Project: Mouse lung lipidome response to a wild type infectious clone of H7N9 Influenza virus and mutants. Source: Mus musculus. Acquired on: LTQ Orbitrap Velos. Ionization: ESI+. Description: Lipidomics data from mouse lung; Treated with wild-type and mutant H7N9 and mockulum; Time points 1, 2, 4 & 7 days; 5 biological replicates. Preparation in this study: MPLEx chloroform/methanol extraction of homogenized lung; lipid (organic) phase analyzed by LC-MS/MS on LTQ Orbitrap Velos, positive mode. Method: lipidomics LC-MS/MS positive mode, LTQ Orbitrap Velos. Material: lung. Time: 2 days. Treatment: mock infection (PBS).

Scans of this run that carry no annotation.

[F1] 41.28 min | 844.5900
dominant [over 50%]: m/z 659.6372
major [15 to 50%]: m/z 826.5323
minor [4 to 15%]: m/z 627.5326, 649.5643, 784.5570, 788.5908
trace [up to 4%]: m/z 184.0372, 339.3349, 363.3771, 549.5034, 563.0709, 586.4531, 623.5968, 626.5155, 650.5792, 657.6886, 660.9564, 666.4554, 732.3090, 743.5516, 746.6803, 757.5708, 763.6423, 781.6602, 799.6970, 800.8245, 827.7152

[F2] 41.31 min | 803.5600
dominant [over 50%]: m/z 219.1163, 220.1222, 786.3832
major [15 to 50%]: m/z 221.1158
minor [4 to 15%]: m/z 203.0999, 204.1427, 618.4359, 674.4832, 729.7007, 730.5737, 784.9562
trace [up to 4%]: m/z 561.4390, 562.2926, 673.2437, 728.9320

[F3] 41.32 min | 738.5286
dominant [over 50%]: m/z 553.5601, 720.5366
major [15 to 50%]: m/z 455.0118, 566.7356, 633.4026, 660.3333, 675.5244, 693.5182, 694.7726, 721.5276
minor [4 to 15%]: m/z 227.2439, 265.2487, 301.2217, 375.3086, 379.2299, 399.7587, 452.0738, 458.4471, 474.3892, 503.2868, 535.3603, 551.4609, 557.5701, 567.4353, 575.0427, 585.2437, 597.6642, 602.6204, 625.6339, 651.5725, 677.2954, 680.6956, 681.5212, 683.0093, 703.6174, 709.6329

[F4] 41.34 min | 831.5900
dominant [over 50%]: m/z 219.1744, 220.1777
major [15 to 50%]: m/z 221.1808
minor [4 to 15%]: m/z 184.0732
trace [up to 4%]: m/z 283.0168

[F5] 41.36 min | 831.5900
dominant [over 50%]: m/z 219.1080, 220.0919
major [15 to 50%]: m/z 221.0862
minor [4 to 15%]: m/z 203.1784, 646.6353, 744.6396, 745.5627, 771.5359, 786.5536, 813.7111
trace [up to 4%]: m/z 184.1020, 204.1485, 355.1677, 561.4789, 571.4761, 648.3689, 659.6119, 730.5610, 733.6592, 772.8011, 773.7531, 812.7700

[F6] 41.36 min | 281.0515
dominant [over 50%]: m/z 281.0517
major [15 to 50%]: m/z 265.0202
minor [4 to 15%]: m/z 266.9995
trace [up to 4%]: m/z 104.9926, 248.9893

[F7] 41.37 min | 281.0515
dominant [over 50%]: m/z 263.1641
major [15 to 50%]: m/z 221.2206
minor [4 to 15%]: m/z 105.0555, 109.0959, 155.0346, 183.1948, 205.1910, 207.0587, 223.0832, 235.2648, 239.1571, 245.2298, 262.2812, 264.2517, 265.1324
trace [up to 4%]: m/z 81.0898, 95.1234, 123.0933, 137.1668, 139.1565, 149.1473, 151.0702, 153.0437, 165.1469, 169.1402, 185.0845, 193.1278, 195.0854, 218.1476, 224.2424, 253.1104

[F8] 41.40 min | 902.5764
dominant [over 50%]: m/z 286.9381
major [15 to 50%]: m/z 455.4125, 456.3531, 469.4034, 470.4467, 815.5250, 816.5604, 842.5474, 884.6860
minor [4 to 15%]: m/z 287.7585, 562.3185, 599.6018, 603.7238, 618.3152, 625.5479, 642.7068, 647.3742, 716.5044, 717.6735, 728.6110, 765.3687, 766.5623, 783.7001, 839.7362, 841.7621, 843.4192, 844.7936, 866.3842, 885.4924, 886.0990, 897.2919
trace [up to 4%]: m/z 485.4156, 549.1532, 779.3884, 817.7422, 829.4469

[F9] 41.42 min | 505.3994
dominant [over 50%]: m/z 281.0549, 283.0526, 460.3824, 487.3601, 489.1345
major [15 to 50%]: m/z 282.0548, 284.1349, 311.1978, 343.1487, 417.2763, 434.3396, 445.4623, 459.4418, 488.3155
minor [4 to 15%]: m/z 169.1179, 180.9869, 219.2707, 293.1321, 314.2748, 354.3714, 360.9621, 363.3755, 364.1955, 374.2090, 389.2215, 401.1274, 405.3781, 406.2937, 415.0615, 419.2729, 421.2647, 433.1965, 442.4253, 443.3260, 469.2778, 489.9868

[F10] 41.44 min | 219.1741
dominant [over 50%]: m/z 145.1536, 159.1135, 178.0395, 201.1610, 203.1530
major [15 to 50%]: m/z 135.0530, 149.1221, 163.0482, 175.2081, 177.1078
minor [4 to 15%]: m/z 97.1264, 107.0439, 117.0589, 123.0984, 189.1441, 199.1916
trace [up to 4%]: m/z 160.1049

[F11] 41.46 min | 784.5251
dominant [over 50%]: m/z 184.0735
minor [4 to 15%]: m/z 120.9662, 124.9996, 185.0776, 207.9980, 219.1746, 220.1776
trace [up to 4%]: m/z 146.9826, 163.1115, 203.1413

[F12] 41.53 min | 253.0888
dominant [over 50%]: m/z 195.0054, 210.9999, 235.1417
major [15 to 50%]: m/z 192.9626, 207.1631, 217.1662
minor [4 to 15%]: m/z 109.1194, 169.0457, 177.0941, 179.2060, 197.0922, 225.2160
trace [up to 4%]: m/z 81.0738, 123.1299, 137.1460, 143.0005, 151.1740, 153.0905, 155.0287, 175.1274, 178.0497, 180.0667, 181.1200, 182.0191, 183.1078, 208.0875, 234.2480

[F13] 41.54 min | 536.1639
dominant [over 50%]: m/z 149.0451, 281.0516, 299.0622
major [15 to 50%]: m/z 344.9767, 359.0291, 415.0374
minor [4 to 15%]: m/z 147.0658, 167.0556, 221.0844, 223.0636, 225.0429, 239.0949, 326.9667, 341.0183
trace [up to 4%]: m/z 355.0700

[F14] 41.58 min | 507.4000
dominant [over 50%]: m/z 462.4292, 489.4102
major [15 to 50%]: m/z 447.4918, 461.3757, 471.3819
minor [4 to 15%]: m/z 155.0500, 156.0834, 225.0183, 253.0373, 283.0528, 284.0554, 285.0668, 307.2761, 308.2323, 311.3002, 345.0823, 367.2467, 395.3034, 419.2017, 420.2524, 444.1149, 445.3270, 448.5259, 449.3840, 460.5560, 477.3279, 491.8263
trace [up to 4%]: m/z 195.9504, 223.1825, 234.9631, 275.0929, 304.0360, 319.1810, 426.1360, 431.2017, 479.5031

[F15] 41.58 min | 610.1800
dominant [over 50%]: m/z 355.0703
major [15 to 50%]: m/z 221.0846, 285.0100, 299.0622
minor [4 to 15%]: m/z 149.0450, 239.0951, 281.0516, 400.9852, 415.0372, 418.9965
trace [up to 4%]: m/z 167.0555, 266.9990, 344.9767, 489.0567

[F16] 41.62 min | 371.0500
dominant [over 50%]: m/z 195.0361
minor [4 to 15%]: m/z 116.9682, 268.9502, 310.9974, 329.0079, 353.0443, 371.0550
trace [up to 4%]: m/z 118.9839, 159.0150, 192.8976

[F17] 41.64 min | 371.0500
dominant [over 50%]: m/z 329.0094, 355.0850
major [15 to 50%]: m/z 194.9932, 259.1803, 353.0675
minor [4 to 15%]: m/z 129.0489, 147.0016, 241.1117, 294.9591, 311.0569, 325.2224
trace [up to 4%]: m/z 111.0393, 161.0919, 203.0369, 269.0955, 287.1243, 313.1082, 315.2285, 326.2793, 354.0877

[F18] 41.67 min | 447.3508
dominant [over 50%]: m/z 141.0521, 289.0720, 307.1190
major [15 to 50%]: m/z 85.0904, 99.0954
minor [4 to 15%]: m/z 148.9353
trace [up to 4%]: m/z 166.9358, 287.9594

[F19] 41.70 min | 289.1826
dominant [over 50%]: m/z 271.2263
major [15 to 50%]: m/z 106.0996, 107.1308, 205.0751, 229.1222, 243.1376, 272.1115
minor [4 to 15%]: m/z 114.0921, 124.9161, 163.0983, 171.2051, 186.9961, 193.0821, 204.0133, 209.2431, 226.1297, 226.9868, 231.0314, 233.0905, 244.0683, 245.2439, 247.0875, 253.3035
trace [up to 4%]: m/z 154.1758, 167.1662, 175.1498, 184.9819, 189.1060, 191.2417, 202.0948, 214.0158, 227.9485, 254.2061, 255.2017, 261.1459

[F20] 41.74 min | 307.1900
dominant [over 50%]: m/z 148.9833
major [15 to 50%]: m/z 141.0665, 167.0161, 289.1127
minor [4 to 15%]: m/z 99.0784
trace [up to 4%]: m/z 251.0469

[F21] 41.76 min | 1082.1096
dominant [over 50%]: m/z 601.0853, 1065.1697
major [15 to 50%]: m/z 573.1626, 1064.4412
trace [up to 4%]: m/z 619.1935, 997.5057, 1062.9740, 1066.1173

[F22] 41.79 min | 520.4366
dominant [over 50%]: m/z 475.1434, 502.3667, 503.2966
major [15 to 50%]: m/z 169.1914, 282.0347, 416.2577, 447.4532, 457.2782, 462.3860, 484.4411, 504.1959, 511.9036
minor [4 to 15%]: m/z 123.0391, 155.0541, 197.1266, 267.2088, 279.1548, 281.0926, 303.2667, 305.3533, 332.3533, 361.3157, 390.2607, 413.2137, 414.0213, 419.3622, 430.2628, 439.3894, 454.8654, 458.4263, 461.2180, 464.0285, 467.2593, 476.1778, 485.3107, 505.0284

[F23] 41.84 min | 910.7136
dominant [over 50%]: m/z 650.6318
major [15 to 50%]: m/z 287.1674, 624.4630, 648.4944, 649.5271, 725.6807, 753.8643, 765.5640, 823.5332, 824.7699, 850.6154, 892.5363, 893.4141
minor [4 to 15%]: m/z 283.9579, 285.0502, 431.1244, 527.4611, 577.2751, 583.2960, 604.5760, 605.5167, 626.5657, 627.3343, 647.4760, 697.3885, 735.3529, 737.7742, 791.7198, 804.7483, 825.5035, 836.5591, 847.7495, 854.2418, 859.5767, 872.4589, 875.4819

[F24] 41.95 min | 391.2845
dominant [over 50%]: m/z 148.9799, 279.0992
major [15 to 50%]: m/z 113.0838, 166.9811, 260.9828
minor [4 to 15%]: m/z 71.0824, 373.3597
trace [up to 4%]: m/z 233.1373, 279.7936

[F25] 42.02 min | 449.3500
dominant [over 50%]: m/z 141.0863, 142.1026, 290.1966, 291.1849, 308.2335
major [15 to 50%]: m/z 85.1006, 99.0961, 143.1036, 289.1300, 309.1743
minor [4 to 15%]: m/z 100.0990, 149.9439, 307.1448, 431.4328
trace [up to 4%]: m/z 149.0729, 151.0912, 404.3740, 432.9436

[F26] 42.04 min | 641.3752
dominant [over 50%]: m/z 194.9526
minor [4 to 15%]: m/z 456.3279, 596.5434, 623.4617, 624.3417, 641.3834
trace [up to 4%]: m/z 205.1257, 339.2834, 395.2675, 469.4632, 542.4055, 564.1010, 565.2617, 578.5040, 581.3034, 583.2927, 595.3738

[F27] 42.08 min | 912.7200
dominant [over 50%]: m/z 649.4956, 825.6732, 849.6007, 894.6824, 895.6403
major [15 to 50%]: m/z 358.2224, 548.6048, 565.5480, 593.4515, 608.3170, 609.2062, 652.5603, 655.8733, 695.6028, 727.7533, 759.6287, 767.4354, 772.8483, 773.9037, 781.1556, 788.6715, 792.7102, 793.4830, 807.8636, 813.8120, 823.5416, 826.6902, 828.5963, 838.6112, 853.4353, 854.7467, 855.6367, 867.6819, 877.7693, 880.6476, 884.3120

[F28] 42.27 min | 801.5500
dominant [over 50%]: m/z 219.0596
major [15 to 50%]: m/z 784.4979
minor [4 to 15%]: m/z 203.1187, 219.7459, 728.3601, 783.0664, 783.8661
trace [up to 4%]: m/z 183.9866, 504.1072, 560.1619, 616.4453, 727.7273

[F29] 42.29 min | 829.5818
dominant [over 50%]: m/z 219.0950
major [15 to 50%]: m/z 644.6481, 742.6163, 811.4764
minor [4 to 15%]: m/z 183.9963, 203.1774, 222.0902, 525.1892, 567.3235, 630.6299, 635.6558, 643.7158, 645.6046, 659.2296, 728.5829, 731.7759, 743.6233, 744.6315, 769.5637, 770.6097, 812.7339
trace [up to 4%]: m/z 226.0387, 363.1901, 543.4127, 560.2065, 657.5774, 675.5510, 681.4701, 712.3523, 724.6840, 741.6254, 755.5330, 784.6201, 785.6414, 799.5505, 801.8359

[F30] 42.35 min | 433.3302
dominant [over 50%]: m/z 141.0817, 275.0951, 289.0741
major [15 to 50%]: m/z 85.1044, 127.0431, 148.9797, 293.1468, 307.2196, 320.9323, 322.9090
minor [4 to 15%]: m/z 99.0920, 415.3943
trace [up to 4%]: m/z 210.9323, 318.9062, 321.9435, 323.8348, 345.1340, 416.4780, 417.1494

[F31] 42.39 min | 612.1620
dominant [over 50%]: m/z 299.0620, 355.0701, 357.0681
major [15 to 50%]: m/z 149.0449, 221.0845, 223.0641, 281.0514, 285.0103, 356.0706
minor [4 to 15%]: m/z 222.0840, 225.0425, 239.0950, 241.0916, 286.0121, 287.0065, 300.0619, 301.0596, 402.9844, 417.0325, 420.9961
trace [up to 4%]: m/z 95.8817, 115.9360, 117.0448, 204.8902, 255.7318, 266.9995, 268.9992, 282.0522, 283.0461, 297.0831, 346.9678, 451.4060, 491.0522, 502.0165

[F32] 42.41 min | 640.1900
dominant [over 50%]: m/z 299.0619, 355.0701
major [15 to 50%]: m/z 223.0634, 281.0515, 297.0818
minor [4 to 15%]: m/z 285.0099, 371.1021
trace [up to 4%]: m/z 100.1130, 225.0439, 239.0806, 274.9298, 281.8651, 303.3732, 327.1382, 327.2264, 496.4824, 584.2639, 615.9537

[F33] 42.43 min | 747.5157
dominant [over 50%]: m/z 184.0733
minor [4 to 15%]: m/z 121.9175, 124.9383, 185.0772, 248.2857, 301.0765, 396.1580, 410.9116, 463.2155, 465.2402, 649.5190
trace [up to 4%]: m/z 167.0746, 312.9728, 313.7759, 444.7288

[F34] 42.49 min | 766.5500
dominant [over 50%]: m/z 549.4805
major [15 to 50%]: m/z 625.5109
minor [4 to 15%]: m/z 184.1255, 748.6302, 749.6195
trace [up to 4%]: m/z 437.2784, 550.3945, 581.6454, 623.6206, 703.6119, 721.6667

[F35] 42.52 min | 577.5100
dominant [over 50%]: m/z 239.2000, 240.1494, 263.2309, 264.1674, 265.1979, 320.2277, 321.2355, 503.4393, 559.4711
major [15 to 50%]: m/z 123.1089, 149.1633, 177.1307, 241.1923, 250.1954, 266.9218, 302.2663, 319.2548, 521.5507, 560.4703
minor [4 to 15%]: m/z 121.0980, 122.1236, 137.0843, 147.0396, 148.0354, 165.1835, 175.1162, 189.0957, 193.2328, 221.2163, 237.2222, 238.1603, 255.1635, 502.5746, 517.5711, 519.4811, 569.0822

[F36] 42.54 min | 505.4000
dominant [over 50%]: m/z 283.0240, 417.0692, 460.4468, 487.4773, 489.1756
major [15 to 50%]: m/z 174.1767, 205.0210, 221.0622, 281.1577, 282.0475, 375.3630, 393.2842, 416.0640, 436.3857, 463.4873, 488.2314
minor [4 to 15%]: m/z 151.1329, 171.1655, 175.1040, 193.0999, 230.0687, 283.8264, 301.2269, 308.1138, 320.0559, 339.1204, 341.0320, 343.1304, 357.1248, 373.0393, 391.3461, 406.1095, 418.0468, 424.5112, 448.2362, 461.2240

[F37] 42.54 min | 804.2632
dominant [over 50%]: m/z 184.0733
major [15 to 50%]: m/z 355.0697, 359.0294
minor [4 to 15%]: m/z 138.0933, 138.8308, 149.0462, 157.0592, 163.8613, 228.9400, 284.9679, 285.0075, 299.0606, 341.0176, 366.0222, 406.2271, 447.3383, 476.8802, 619.5308, 621.4939, 626.4520, 656.2197, 662.3120, 720.7455

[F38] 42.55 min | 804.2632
dominant [over 50%]: m/z 371.0607, 429.0689, 445.0741, 503.0671, 741.0989
major [15 to 50%]: m/z 280.9887, 296.9971, 355.0276, 519.1161, 619.5769
minor [4 to 15%]: m/z 184.0051, 223.0604, 266.9759, 341.0028, 389.0256, 523.1658, 524.2612, 605.5990, 739.8661, 745.4780, 786.5601
trace [up to 4%]: m/z 206.9901, 430.1050, 618.6427, 621.6392, 669.2344, 725.1307, 744.6368, 785.6666

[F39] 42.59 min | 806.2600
dominant [over 50%]: m/z 505.1173, 743.2161
major [15 to 50%]: m/z 280.9912, 283.0793, 355.0776, 356.0536, 357.1180, 371.1025, 372.0971, 373.1087, 429.0540, 430.0943, 431.0783, 445.1783, 446.1174, 447.0819, 503.1573, 504.1338, 521.1992, 742.5317
minor [4 to 15%]: m/z 184.0855, 223.0498, 267.0587, 282.0491, 297.0378, 299.1708, 341.0640, 519.1226, 520.2328, 525.2897, 588.3651, 620.4046, 621.5941, 719.6238, 727.2734, 788.6580

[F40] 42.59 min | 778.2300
dominant [over 50%]: m/z 184.0733
major [15 to 50%]: m/z 355.0694, 357.0671
minor [4 to 15%]: m/z 223.0393, 223.0603, 224.0648, 224.8364, 249.0496, 259.7308, 281.0501, 285.0088, 294.0721, 359.0312, 447.3351, 545.0425, 549.5245, 749.0526, 775.6847
